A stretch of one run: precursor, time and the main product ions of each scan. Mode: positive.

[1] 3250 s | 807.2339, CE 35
    271.0634 / 91
    272.1464 / 50
    433.0339 / 7
    434.0983 / 8
    475.0910 / 3
    476.1417 / 2
    501.1581 / 2
    502.2955 / 2
    519.0726 / 65
    520.0602 / 100
    559.4167 / 5
    560.3034 / 7
    722.1233 / 4
    790.3013 / 4

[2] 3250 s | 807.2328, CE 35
    271.0497 / 86
    272.0728 / 2
    313.2198 / 1
    433.1360 / 8
    475.1393 / 4
    501.2101 / 3
    519.0845 / 100
    520.0718 / 4
    521.1635 / 1
    541.1994 / 1
    559.2927 / 6
    721.0946 / 2
    789.2039 / 2

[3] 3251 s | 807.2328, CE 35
    271.0939 / 99
    272.1384 / 56
    433.0945 / 11
    434.1195 / 6
    475.0510 / 3
    476.1867 / 3
    501.2184 / 3
    502.2482 / 3
    519.0778 / 82
    520.1005 / 100
    559.1392 / 4
    560.2496 / 9
    722.2237 / 4
    790.3036 / 3

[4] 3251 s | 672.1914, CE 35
    287.2005 / 19
    317.2838 / 20
    460.2902 / 27
    482.4544 / 37
    508.2414 / 19
    617.3939 / 24
    618.4439 / 25
    627.2739 / 28
    628.2726 / 26
    636.0517 / 24
    640.2211 / 24
    653.2914 / 100
    654.2370 / 93
    660.2213 / 20

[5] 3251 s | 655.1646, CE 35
    206.9937 / 98
    208.1149 / 100
    209.0060 / 54
    287.0369 / 74
    288.0948 / 57
    289.1792 / 60
    330.0625 / 38
    369.1283 / 78
    370.0869 / 56
    371.0376 / 48
    451.0928 / 29
    613.2554 / 53
    638.5005 / 30
    639.2634 / 96

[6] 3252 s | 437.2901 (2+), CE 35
    133.0586 / 12
    177.0680 / 10
    309.1129 / 13
    323.0581 / 27
    367.0086 / 43
    402.0695 / 40
    411.0831 / 39
    415.1432 / 16
    419.2383 / 21
    446.3135 / 37
    476.2538 / 10
    490.3400 / 100
    534.3189 / 42
    578.3793 / 12

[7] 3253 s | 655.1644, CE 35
    207.1429 / 100
    208.0278 / 60
    208.9957 / 36
    287.1297 / 57
    288.0860 / 84
    289.1315 / 41
    329.1400 / 30
    330.1347 / 47
    369.0460 / 65
    370.1677 / 79
    371.0120 / 28
    613.4431 / 89
    621.3794 / 25
    639.2037 / 97

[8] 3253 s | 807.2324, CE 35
    271.0669 / 88
    272.0759 / 58
    273.0369 / 31
    313.1111 / 3
    433.0964 / 8
    434.1336 / 7
    435.1596 / 7
    519.1192 / 50
    520.1367 / 72
    521.0897 / 100
    559.1827 / 3
    560.2491 / 3
    561.1565 / 9
    791.1429 / 6

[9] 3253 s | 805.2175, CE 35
    271.0975 / 73
    367.0516 / 2
    433.0745 / 8
    475.1651 / 2
    483.0945 / 1
    501.0820 / 3
    517.2843 / 1
    519.1481 / 100
    539.2127 / 2
    557.3229 / 8
    615.1153 / 1
    629.2824 / 1
    719.0408 / 2
    787.2735 / 3

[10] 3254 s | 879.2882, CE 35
    271.0394 / 47
    301.1774 / 3
    313.1374 / 5
    317.1633 / 2
    433.1352 / 12
    519.1529 / 100
    549.1769 / 7
    561.1443 / 3
    573.3038 / 3
    613.1812 / 7
    631.1931 / 7
    825.1834 / 2
    843.3103 / 2
    861.0649 / 36

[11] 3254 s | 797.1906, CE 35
    271.0626 / 74
    272.0995 / 40
    433.1085 / 5
    434.2060 / 5
    475.1849 / 5
    476.2331 / 3
    519.0583 / 58
    520.1057 / 100
    550.1718 / 5
    651.2233 / 3
    652.1949 / 6
    711.3126 / 3
    712.1920 / 5
    779.7045 / 5

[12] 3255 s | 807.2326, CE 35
    271.0559 / 87
    272.1353 / 62
    273.1680 / 31
    433.0789 / 7
    434.0452 / 7
    435.1581 / 6
    477.1450 / 4
    519.1243 / 46
    520.2941 / 100
    521.1282 / 81
    560.1935 / 6
    561.1749 / 8
    723.1672 / 6
    791.2613 / 5

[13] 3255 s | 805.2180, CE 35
    271.1225 / 84
    313.2310 / 2
    433.1184 / 8
    475.0603 / 5
    501.1204 / 2
    517.2131 / 2
    519.0784 / 100
    519.7529 / 2
    539.2528 / 2
    557.1998 / 7
    629.2459 / 3
    719.2750 / 4
    761.3128 / 2
    787.1283 / 6

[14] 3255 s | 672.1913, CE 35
    271.0790 / 100
    293.0907 / 2
    467.3176 / 1
    469.0054 / 2
    501.1265 / 1
    511.2889 / 2
    587.1239 / 15
    629.1390 / 9
    637.3664 / 1
    640.9804 / 1
    654.5229 / 2
    655.3362 / 7

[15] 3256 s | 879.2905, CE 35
    271.1142 / 64
    301.0006 / 4
    433.0581 / 4
    474.9980 / 1
    501.0206 / 2
    519.1763 / 100
    549.2889 / 3
    565.2924 / 3
    613.2553 / 6
    631.2336 / 12
    703.1046 / 1
    717.4426 / 2
    816.9662 / 1
    861.0087 / 22

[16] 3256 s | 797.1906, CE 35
    271.0862 / 70
    272.1362 / 36
    433.1104 / 7
    434.1669 / 8
    475.1805 / 3
    519.1183 / 61
    520.0870 / 100
    549.2029 / 4
    550.1961 / 6
    616.3399 / 2
    617.5323 / 4
    652.0270 / 14
    712.0430 / 5
    779.9549 / 5

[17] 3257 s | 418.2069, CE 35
    135.0297 / 46
    152.0118 / 7
    161.0780 / 5
    192.8734 / 14
    230.9236 / 4
    248.8877 / 15
    255.9487 / 5
    272.1170 / 7
    283.9986 / 100
    354.9365 / 11
    355.8644 / 5
    364.9813 / 14
    385.3711 / 5
    400.3584 / 14

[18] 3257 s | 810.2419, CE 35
    271.0753 / 87
    272.0303 / 83
    273.0775 / 49
    274.1619 / 19
    434.1872 / 9
    435.2961 / 11
    436.1642 / 6
    519.0698 / 24
    520.1621 / 71
    521.0950 / 94
    522.0709 / 100
    561.2228 / 6
    562.2789 / 7
    792.4305 / 15

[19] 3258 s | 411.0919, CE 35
    126.9989 / 2
    134.9604 / 2
    145.0161 / 7
    162.9675 / 100
    180.9732 / 3
    247.2160 / 2
    307.0261 / 10
    317.1447 / 2
    323.1183 / 2
    349.1531 / 2
    351.2875 / 3
    370.4236 / 5
    392.1666 / 3
    393.2406 / 27

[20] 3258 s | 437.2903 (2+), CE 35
    322.8627 / 15
    353.0897 / 13
    358.1801 / 16
    367.0846 / 27
    380.9791 / 15
    402.2088 / 100
    411.0817 / 48
    415.3371 / 27
    446.2695 / 65
    455.0968 / 38
    476.3071 / 54
    490.2605 / 58
    520.3925 / 23
    534.3066 / 28

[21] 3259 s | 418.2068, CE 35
    135.0577 / 44
    160.9980 / 6
    249.1700 / 5
    272.2447 / 8
    284.0336 / 100
    303.0643 / 7
    337.3193 / 5
    355.2156 / 13
    360.3408 / 8
    362.2589 / 6
    365.0301 / 7
    368.9659 / 5
    401.1723 / 5
    409.4711 / 5

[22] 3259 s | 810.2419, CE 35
    271.0715 / 91
    272.0790 / 100
    273.1024 / 53
    274.0244 / 21
    434.0954 / 13
    435.1527 / 7
    519.0944 / 22
    520.1006 / 67
    521.1125 / 94
    522.1855 / 100
    561.3466 / 11
    562.3246 / 8
    724.0041 / 8
    792.2490 / 12

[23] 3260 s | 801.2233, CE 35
    258.1212 / 2
    271.1076 / 2
    286.0089 / 9
    301.1545 / 100
    463.0529 / 2
    783.2195 / 7

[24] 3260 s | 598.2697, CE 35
    230.9115 / 45
    247.1358 / 24
    248.9740 / 51
    265.1670 / 21
    302.9095 / 33
    325.2693 / 21
    351.1387 / 56
    369.2515 / 47
    387.2264 / 52
    389.0270 / 94
    405.0441 / 18
    406.8625 / 100
    424.7036 / 91
    580.3167 / 18

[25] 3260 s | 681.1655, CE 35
    258.0435 / 2
    286.1448 / 9
    301.1657 / 100
    433.3219 / 3
    463.1738 / 4
    505.0058 / 2
    531.1011 / 1
    549.0149 / 50
    595.1190 / 5
    637.2017 / 2
    645.1934 / 2
    649.0755 / 4
    662.2427 / 4
    663.2492 / 9

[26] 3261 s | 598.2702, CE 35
    231.0108 / 52
    247.2242 / 16
    248.9126 / 34
    260.9490 / 14
    265.2283 / 15
    302.9249 / 32
    351.1420 / 37
    369.1963 / 45
    370.7645 / 13
    387.0854 / 92
    388.9220 / 72
    406.2104 / 14
    407.0307 / 100
    424.8033 / 54

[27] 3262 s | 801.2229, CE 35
    258.1055 / 3
    271.0552 / 2
    286.1669 / 10
    301.0665 / 100
    343.1849 / 1
    639.2597 / 1
    765.2506 / 2
    783.2170 / 8

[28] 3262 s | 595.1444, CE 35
    271.3188 / 6
    287.2198 / 100
    301.1572 / 61
    309.0459 / 75
    329.0488 / 45
    395.2154 / 19
    431.1381 / 12
    443.4336 / 4
    449.0200 / 9
    463.0724 / 22
    541.0444 / 5
    551.4095 / 5
    576.6902 / 10
    577.3192 / 48

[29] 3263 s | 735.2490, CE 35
    271.1151 / 100
    313.2394 / 2
    433.0594 / 42
    559.0402 / 2
    573.3190 / 11
    691.3793 / 3
    716.3785 / 1
    717.2365 / 4

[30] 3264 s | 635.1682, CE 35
    255.0842 / 24
    271.0883 / 100
    301.1062 / 3
    387.1793 / 2
    433.1658 / 14
    473.1425 / 2
    503.0644 / 26
    617.3167 / 2

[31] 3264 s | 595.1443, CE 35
    287.0933 / 100
    301.1338 / 25
    309.0710 / 84
    329.0629 / 36
    377.1472 / 3
    395.0440 / 10
    412.8492 / 3
    431.2418 / 6
    449.1198 / 5
    457.1813 / 4
    463.1325 / 10
    541.1511 / 5
    558.9848 / 6
    577.1159 / 35

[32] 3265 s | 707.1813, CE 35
    271.0621 / 100
    313.0637 / 1
    419.1910 / 1
    433.0095 / 2
    459.0388 / 2
    475.1568 / 2
    501.1888 / 2
    519.0883 / 32
    621.0645 / 8
    663.0255 / 1
    689.2573 / 2

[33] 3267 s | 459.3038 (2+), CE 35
    177.0097 / 17
    220.9115 / 18
    267.1644 / 25
    297.0131 / 16
    367.0487 / 41
    382.9010 / 19
    411.1456 / 48
    441.1574 / 100
    446.3400 / 39
    476.3270 / 28
    490.1932 / 71
    534.3857 / 98
    578.2553 / 43
    622.4099 / 15

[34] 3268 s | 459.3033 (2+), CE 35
    177.0701 / 19
    221.1284 / 12
    267.2010 / 21
    323.0370 / 16
    353.2504 / 13
    367.3005 / 34
    371.6313 / 28
    411.1626 / 18
    415.1246 / 28
    441.2129 / 64
    446.1794 / 53
    490.2283 / 100
    534.2570 / 62
    578.4511 / 25

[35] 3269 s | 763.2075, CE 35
    271.1437 / 43
    313.0620 / 3
    433.0878 / 5
    475.1823 / 4
    497.2473 / 5
    515.2101 / 8
    519.0769 / 100
    561.0143 / 1
    587.2473 / 2
    601.1846 / 1
    676.9833 / 3
    719.3860 / 1
    744.7291 / 2
    745.3530 / 5

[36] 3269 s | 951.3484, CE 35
    270.9745 / 14
    272.1468 / 9
    425.0942 / 5
    433.2526 / 12
    519.1906 / 70
    561.1079 / 5
    565.2398 / 6
    623.2964 / 7
    667.4982 / 5
    685.2920 / 9
    753.1437 / 5
    766.5502 / 5
    793.5112 / 4
    933.1827 / 100

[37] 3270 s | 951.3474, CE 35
    271.0909 / 22
    349.0274 / 6
    396.8670 / 5
    433.2134 / 9
    519.1400 / 73
    623.0524 / 3
    647.2914 / 5
    685.6199 / 4
    703.2885 / 5
    775.3094 / 19
    889.0279 / 5
    906.7659 / 7
    907.4243 / 16
    933.0847 / 100

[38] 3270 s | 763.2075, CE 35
    245.0712 / 2
    271.0756 / 38
    349.1417 / 1
    433.1580 / 7
    475.2389 / 3
    479.1298 / 2
    497.0736 / 4
    515.2364 / 6
    519.0729 / 100
    587.3648 / 3
    677.1422 / 3
    727.1274 / 1
    744.5430 / 1
    745.2635 / 7

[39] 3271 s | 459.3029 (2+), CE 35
    177.0330 / 19
    265.1020 / 17
    309.1897 / 23
    367.1041 / 26
    402.2815 / 27
    411.1628 / 37
    432.2146 / 20
    441.0978 / 37
    446.2741 / 97
    476.2438 / 29
    490.3761 / 100
    520.2822 / 19
    534.2836 / 67
    578.3224 / 28

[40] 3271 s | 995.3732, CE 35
    313.0740 / 3
    361.2713 / 2
    391.3063 / 4
    433.0349 / 7
    519.1046 / 100
    725.3904 / 3
    729.3826 / 11
    746.8336 / 13
    747.6007 / 3
    831.0298 / 2
    891.2338 / 2
    933.4071 / 3
    951.5142 / 5
    977.2063 / 3

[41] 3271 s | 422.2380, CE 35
    268.9991 / 100
    290.2166 / 8
    318.0252 / 8
    328.3343 / 9
    334.3499 / 19
    362.1970 / 8
    364.4003 / 6
    376.9729 / 7
    378.2896 / 9
    387.0772 / 7
    404.4745 / 62
    405.2676 / 9
    408.0882 / 12
    413.2503 / 53

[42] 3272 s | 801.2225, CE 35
    230.1745 / 2
    258.1375 / 3
    286.0602 / 9
    287.0660 / 7
    301.0814 / 100
    302.0898 / 77
    463.1664 / 1
    640.0794 / 1
    766.2271 / 3
    783.2451 / 2
    784.3574 / 13

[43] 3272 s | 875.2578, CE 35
    271.0917 / 36
    301.1555 / 5
    339.2020 / 4
    519.1098 / 65
    559.0059 / 6
    591.2673 / 12
    627.0764 / 6
    761.3165 / 4
    787.2360 / 4
    803.1378 / 6
    813.2448 / 16
    824.5018 / 4
    835.2222 / 5
    857.1028 / 100

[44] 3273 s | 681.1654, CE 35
    286.1757 / 7
    301.0501 / 100
    375.1520 / 3
    433.1634 / 3
    463.0582 / 8
    504.9731 / 4
    531.1368 / 2
    549.1265 / 48
    595.1473 / 6
    631.2899 / 2
    645.3004 / 4
    649.3028 / 5
    662.4016 / 5
    663.2711 / 13

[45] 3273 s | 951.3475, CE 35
    453.0603 / 30
    495.2137 / 28
    520.7595 / 16
    561.2228 / 25
    597.0128 / 25
    632.3738 / 22
    755.5338 / 20
    773.4742 / 38
    783.1746 / 20
    791.1635 / 64
    820.9962 / 20
    909.3198 / 23
    917.3145 / 48
    935.2402 / 100

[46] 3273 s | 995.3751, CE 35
    349.0514 / 3
    433.1647 / 7
    444.9835 / 2
    519.1350 / 100
    561.2678 / 3
    711.7321 / 2
    747.4461 / 13
    755.4927 / 2
    771.4042 / 2
    819.3613 / 3
    951.3408 / 7
    959.1797 / 7
    960.4884 / 2
    976.9795 / 6

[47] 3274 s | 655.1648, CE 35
    207.0401 / 100
    287.1714 / 83
    329.1500 / 14
    351.1072 / 9
    369.0490 / 98
    452.3399 / 12
    496.0646 / 8
    573.8168 / 9
    593.2964 / 8
    601.2039 / 11
    610.2784 / 19
    611.4059 / 24
    636.1974 / 66
    637.2432 / 66

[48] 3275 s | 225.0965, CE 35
    122.9564 / 7
    142.0909 / 7
    147.0654 / 8
    165.1745 / 24
    166.0595 / 8
    167.0326 / 8
    179.0313 / 20
    182.8553 / 9
    183.9186 / 13
    189.0197 / 12
    193.0352 / 14
    197.1575 / 25
    207.0601 / 100
    209.0207 / 11

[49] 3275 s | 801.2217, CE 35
    230.1017 / 1
    258.1423 / 1
    259.1927 / 1
    269.2344 / 1
    271.2037 / 1
    286.0365 / 12
    287.1546 / 6
    301.0247 / 100
    302.0942 / 63
    343.2500 / 1
    621.7508 / 1
    766.1201 / 2
    783.5645 / 5
    784.2778 / 6

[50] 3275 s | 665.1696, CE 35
    242.1466 / 4
    270.1280 / 3
    271.0839 / 1
    285.0959 / 100
    327.1048 / 1
    417.0010 / 2
    447.1757 / 5
    489.2207 / 5
    533.0620 / 50
    579.2465 / 8
    621.3259 / 1
    633.1165 / 4
    646.3597 / 2
    647.2338 / 5

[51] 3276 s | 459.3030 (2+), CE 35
    353.1721 / 14
    367.1685 / 15
    397.1958 / 19
    402.2006 / 54
    411.2050 / 26
    441.2358 / 22
    446.2431 / 100
    476.3137 / 45
    490.2599 / 74
    499.2509 / 26
    520.3027 / 45
    534.3240 / 29
    564.3816 / 14
    578.2446 / 15

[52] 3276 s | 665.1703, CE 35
    242.0328 / 3
    270.1042 / 2
    271.2177 / 1
    285.1848 / 100
    417.0570 / 2
    447.0006 / 6
    489.1223 / 4
    515.1506 / 1
    533.1323 / 43
    579.1581 / 10
    621.1863 / 1
    632.5092 / 2
    633.2885 / 3
    647.3240 / 4

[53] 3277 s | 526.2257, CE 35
    165.0322 / 25
    271.3146 / 35
    272.2379 / 8
    309.0475 / 100
    343.7447 / 17
    344.9365 / 53
    379.8527 / 9
    402.0792 / 10
    466.6869 / 12
    481.3804 / 15
    482.4067 / 44
    498.1942 / 8
    499.1402 / 10
    507.3078 / 11

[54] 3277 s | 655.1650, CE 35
    207.0521 / 95
    271.1529 / 12
    287.0691 / 86
    329.1512 / 14
    351.1734 / 22
    363.3290 / 7
    369.2642 / 78
    395.2138 / 9
    492.7722 / 8
    610.2587 / 10
    611.3572 / 25
    636.2932 / 34
    637.1413 / 100
    645.5606 / 7

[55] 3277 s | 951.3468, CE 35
    453.1056 / 54
    477.0237 / 21
    495.3738 / 31
    519.2720 / 25
    589.4780 / 29
    755.1277 / 38
    773.3602 / 53
    783.1156 / 36
    791.3110 / 100
    801.2604 / 24
    805.6404 / 30
    917.3640 / 62
    934.9454 / 71
    935.6320 / 43

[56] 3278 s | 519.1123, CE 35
    271.0439 / 100
    433.0093 / 22
    475.1190 / 4
    501.1917 / 4

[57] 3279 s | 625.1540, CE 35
    177.0377 / 24
    287.1388 / 100
    301.1013 / 3
    321.1389 / 3
    329.1349 / 29
    339.0503 / 74
    383.1247 / 3
    395.1338 / 8
    571.1968 / 3
    580.5867 / 3
    581.3204 / 7
    589.4171 / 3
    606.4283 / 20
    607.1522 / 25

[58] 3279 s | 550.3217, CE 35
    301.0956 / 43
    302.1389 / 100
    389.2982 / 5
    420.2680 / 6
    463.4289 / 11
    464.2083 / 14
    497.0354 / 15
    505.8192 / 6
    506.5997 / 4
    514.1892 / 5
    531.5771 / 11
    532.2822 / 14
    533.1215 / 6
    534.8796 / 4

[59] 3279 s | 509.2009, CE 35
    270.9537 / 11
    289.0702 / 31
    301.1777 / 34
    302.3242 / 15
    343.2836 / 12
    345.1265 / 25
    348.9467 / 16
    419.7549 / 38
    421.2567 / 14
    427.9896 / 12
    451.4000 / 47
    465.0488 / 11
    474.9803 / 12
    491.3533 / 100

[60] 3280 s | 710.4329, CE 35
    233.0609 / 16
    234.9825 / 13
    277.0036 / 47
    295.1884 / 52
    321.1269 / 90
    337.0259 / 17
    365.0551 / 100
    366.9005 / 14
    380.4030 / 15
    381.1152 / 35
    425.2357 / 23
    666.2725 / 13
    677.8368 / 13
    692.1906 / 36

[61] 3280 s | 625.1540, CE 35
    176.9296 / 38
    177.9497 / 28
    287.0533 / 84
    288.1146 / 100
    329.2130 / 35
    330.1716 / 52
    339.1070 / 84
    340.0307 / 73
    395.1649 / 8
    396.1909 / 24
    562.3736 / 9
    582.2485 / 8
    590.0440 / 10
    608.1604 / 68

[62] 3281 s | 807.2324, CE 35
    271.0604 / 99
    313.0653 / 2
    367.1547 / 2
    433.1266 / 7
    475.1376 / 2
    483.0223 / 1
    501.2103 / 2
    519.0897 / 100
    519.9885 / 1
    541.2987 / 2
    559.2450 / 11
    721.1460 / 2
    789.0169 / 4

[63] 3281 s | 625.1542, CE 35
    177.0226 / 26
    287.0633 / 100
    321.0657 / 2
    329.1630 / 26
    339.1071 / 82
    395.1504 / 11
    413.1135 / 4
    431.1035 / 2
    449.1570 / 2
    487.1689 / 2
    581.4088 / 2
    589.3370 / 3
    606.3345 / 9
    607.2890 / 17

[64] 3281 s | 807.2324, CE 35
    271.0543 / 97
    272.0846 / 63
    313.1311 / 3
    433.0584 / 6
    434.1391 / 7
    475.0533 / 2
    502.1623 / 3
    519.0856 / 68
    520.1241 / 100
    542.1459 / 3
    559.1722 / 6
    560.1574 / 14
    722.1135 / 3
    790.1556 / 7

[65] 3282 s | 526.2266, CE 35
    165.0401 / 14
    262.1842 / 4
    271.1182 / 10
    309.1991 / 100
    345.2054 / 5
    361.9404 / 5
    380.0980 / 8
    464.2218 / 6
    482.3035 / 8
    490.2903 / 4
    491.1243 / 10
    508.2497 / 27
    508.9212 / 10
    517.3697 / 5

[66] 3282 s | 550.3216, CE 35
    203.1758 / 4
    301.0079 / 47
    302.0850 / 100
    311.0687 / 6
    335.2821 / 7
    353.1368 / 4
    435.8513 / 4
    459.0379 / 6
    464.0750 / 15
    469.0024 / 4
    496.9894 / 17
    514.3688 / 9
    532.1362 / 35
    533.0868 / 7

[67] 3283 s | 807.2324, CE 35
    270.9926 / 100
    313.2018 / 3
    367.2046 / 2
    433.1305 / 4
    475.2256 / 2
    501.1448 / 1
    519.0570 / 92
    541.2161 / 2
    559.1313 / 14
    721.2131 / 1
    789.2662 / 3

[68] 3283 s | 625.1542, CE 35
    177.1312 / 20
    178.0680 / 18
    287.0832 / 41
    288.1026 / 48
    329.0662 / 49
    330.1353 / 41
    339.0949 / 43
    340.0190 / 40
    353.1760 / 8
    395.2419 / 13
    396.1166 / 13
    488.2386 / 10
    589.9693 / 12
    608.1405 / 100

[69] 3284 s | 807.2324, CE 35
    271.0484 / 98
    272.1275 / 56
    313.3052 / 3
    433.0711 / 4
    434.1815 / 6
    476.1796 / 3
    501.8585 / 3
    519.0343 / 58
    520.1443 / 100
    559.2438 / 10
    560.1278 / 18
    561.9750 / 2
    721.8781 / 2
    790.2188 / 5

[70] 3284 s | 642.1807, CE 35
    271.9382 / 12
    345.0804 / 12
    451.4229 / 11
    454.0086 / 19
    459.3865 / 11
    460.2438 / 25
    479.5248 / 23
    523.8878 / 12
    558.8723 / 28
    576.1536 / 18
    588.3793 / 13
    598.4042 / 14
    623.3610 / 86
    624.4423 / 100

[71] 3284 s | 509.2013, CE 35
    224.8655 / 25
    245.0819 / 14
    286.9951 / 16
    301.1857 / 30
    363.4392 / 18
    366.3714 / 11
    407.3033 / 15
    451.3681 / 9
    463.0606 / 10
    465.1766 / 59
    479.8696 / 14
    482.2731 / 11
    491.1500 / 100
    492.0611 / 15

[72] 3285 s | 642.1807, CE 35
    459.3453 / 27
    460.2422 / 41
    478.9436 / 16
    499.4197 / 16
    500.3460 / 30
    575.9910 / 23
    580.3237 / 23
    582.1448 / 25
    594.5121 / 13
    597.4120 / 28
    606.2751 / 31
    623.4427 / 24
    624.3015 / 100
    625.4820 / 13

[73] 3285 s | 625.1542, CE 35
    177.1261 / 19
    287.1486 / 48
    288.2166 / 34
    289.2158 / 19
    329.1194 / 26
    330.0773 / 20
    331.2054 / 32
    339.2599 / 19
    340.2139 / 26
    341.1931 / 29
    397.2326 / 17
    583.3238 / 26
    591.2144 / 32
    609.0523 / 100

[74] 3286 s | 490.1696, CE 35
    169.1161 / 4
    206.2211 / 3
    300.1496 / 4
    309.1441 / 7
    358.1719 / 4
    372.0764 / 6
    405.7350 / 6
    408.9113 / 3
    414.3165 / 4
    428.9086 / 5
    431.0676 / 4
    440.3095 / 7
    471.3914 / 21
    473.1089 / 100

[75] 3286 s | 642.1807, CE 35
    353.1656 / 22
    357.0342 / 43
    385.0107 / 100
    417.2191 / 54
    443.1421 / 40
    460.3254 / 46
    481.3774 / 42
    539.8323 / 34
    581.3919 / 42
    597.3222 / 37
    599.0085 / 50
    624.3148 / 28
    625.3227 / 98
    626.2734 / 22

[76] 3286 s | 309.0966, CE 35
    96.9111 / 2
    108.9359 / 5
    126.9320 / 1
    136.9857 / 12
    146.9418 / 100
    165.0331 / 31
    174.9917 / 1
    199.1501 / 1
    213.0994 / 1
    244.9648 / 2
    263.0765 / 2
    273.1489 / 3
    281.2257 / 1
    291.0278 / 25

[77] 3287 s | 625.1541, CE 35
    177.2038 / 13
    177.9684 / 14
    287.2267 / 11
    330.2137 / 21
    331.0671 / 31
    339.7030 / 21
    396.7433 / 17
    503.3177 / 21
    565.1522 / 13
    582.6971 / 17
    583.4476 / 49
    599.0834 / 12
    608.7427 / 35
    609.3815 / 100

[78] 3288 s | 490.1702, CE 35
    169.2101 / 5
    181.0755 / 7
    215.1434 / 7
    271.0111 / 12
    278.8862 / 6
    308.8528 / 10
    367.3882 / 6
    375.1937 / 5
    443.1795 / 5
    453.2676 / 5
    471.3643 / 8
    472.2572 / 14
    473.2844 / 100
    481.9499 / 8

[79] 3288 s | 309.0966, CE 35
    96.8936 / 2
    108.9926 / 4
    119.0330 / 1
    126.8849 / 2
    137.0491 / 10
    146.9734 / 100
    165.0475 / 30
    199.0707 / 1
    217.1892 / 2
    245.1551 / 1
    251.1640 / 1
    262.7803 / 2
    273.1300 / 2
    291.1257 / 26

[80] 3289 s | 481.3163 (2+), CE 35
    265.3539 / 13
    319.0589 / 15
    347.2735 / 100
    402.1381 / 18
    410.9669 / 12
    437.1685 / 16
    446.1623 / 33
    454.9087 / 18
    459.4110 / 10
    463.2366 / 31
    490.2066 / 29
    520.3101 / 41
    534.2707 / 53
    564.2420 / 17

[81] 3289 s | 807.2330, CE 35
    271.0347 / 100
    272.0188 / 64
    273.1841 / 36
    313.1271 / 4
    502.9471 / 4
    519.1035 / 37
    520.1296 / 71
    521.1343 / 70
    543.1998 / 7
    560.1719 / 12
    561.1552 / 18
    759.0441 / 3
    764.9984 / 4
    791.2668 / 10

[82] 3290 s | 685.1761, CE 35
    207.0228 / 46
    271.1060 / 46
    302.1982 / 6
    317.1541 / 100
    359.0923 / 13
    369.1206 / 63
    433.1104 / 5
    479.2809 / 12
    623.5120 / 3
    649.1639 / 6
    652.1797 / 4
    653.0937 / 3
    666.2039 / 12
    667.0760 / 20

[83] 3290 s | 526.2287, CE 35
    271.1188 / 24
    272.1979 / 29
    309.0425 / 79
    310.2172 / 100
    344.8068 / 34
    346.0439 / 27
    363.1297 / 53
    365.2333 / 42
    381.0377 / 57
    483.2999 / 51
    492.1793 / 24
    495.5421 / 31
    509.2861 / 75
    509.8915 / 25

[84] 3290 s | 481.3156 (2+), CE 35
    322.8234 / 10
    347.2424 / 100
    409.3837 / 11
    423.2203 / 24
    437.2814 / 10
    446.2319 / 41
    459.3290 / 14
    463.2282 / 15
    490.2122 / 33
    498.9020 / 23
    520.2665 / 15
    534.3945 / 27
    564.4252 / 24
    622.3228 / 14

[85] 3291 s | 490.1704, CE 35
    147.0773 / 8
    165.0496 / 6
    273.2759 / 8
    281.2850 / 4
    293.0732 / 12
    297.1675 / 8
    309.2241 / 5
    324.2772 / 5
    368.8300 / 5
    399.0096 / 11
    402.9519 / 5
    417.2148 / 4
    473.1776 / 100
    474.4242 / 26

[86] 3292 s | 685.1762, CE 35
    207.0956 / 68
    271.0779 / 55
    302.1955 / 6
    317.1844 / 100
    359.1278 / 28
    369.1300 / 86
    425.2006 / 6
    433.1288 / 10
    479.2531 / 8
    523.0130 / 3
    547.3018 / 4
    565.1006 / 3
    666.3006 / 14
    667.1472 / 29

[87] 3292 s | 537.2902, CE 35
    288.9857 / 46
    357.4125 / 43
    371.0407 / 35
    397.0983 / 41
    455.9033 / 64
    459.1810 / 37
    465.2153 / 44
    491.1169 / 80
    493.2380 / 80
    500.9691 / 27
    505.3380 / 100
    519.4202 / 27
    520.5928 / 43
    527.7521 / 42

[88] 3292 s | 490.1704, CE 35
    223.2248 / 8
    231.1584 / 9
    243.0722 / 8
    254.9836 / 12
    319.3355 / 6
    329.3011 / 7
    340.9569 / 10
    407.2171 / 8
    410.4488 / 6
    431.4883 / 10
    448.2180 / 8
    455.1798 / 12
    473.1992 / 100
    474.1788 / 14

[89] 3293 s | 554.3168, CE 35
    270.9981 / 14
    289.2701 / 19
    308.2009 / 9
    309.3609 / 6
    356.7590 / 7
    420.2624 / 5
    483.0425 / 10
    496.3685 / 5
    500.7354 / 22
    511.1308 / 6
    518.9761 / 100
    534.2504 / 12
    536.1594 / 37
    537.1373 / 69

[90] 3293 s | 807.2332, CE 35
    271.0703 / 100
    272.0593 / 65
    273.1309 / 31
    435.3719 / 5
    519.0146 / 33
    520.1030 / 53
    521.0753 / 85
    543.0947 / 7
    559.5272 / 5
    560.3574 / 3
    561.2151 / 29
    636.6916 / 3
    647.2759 / 3
    791.2878 / 5

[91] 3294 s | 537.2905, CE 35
    271.0306 / 38
    289.1551 / 74
    317.2249 / 24
    357.2172 / 23
    371.1898 / 40
    416.7265 / 35
    437.2239 / 95
    449.0012 / 23
    479.1859 / 30
    492.4454 / 25
    501.0887 / 59
    510.3071 / 24
    513.8499 / 30
    519.1323 / 100

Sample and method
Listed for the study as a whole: Petroselinum crispum, blank sample
Mass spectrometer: LTQ-FT (Thermo Fisher Scientific)
Run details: treatment: greenhouse grown, 15N labeled; tissue: shoot; cultivar: Paramount
Data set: LC-MS analysis of parsley
Accession: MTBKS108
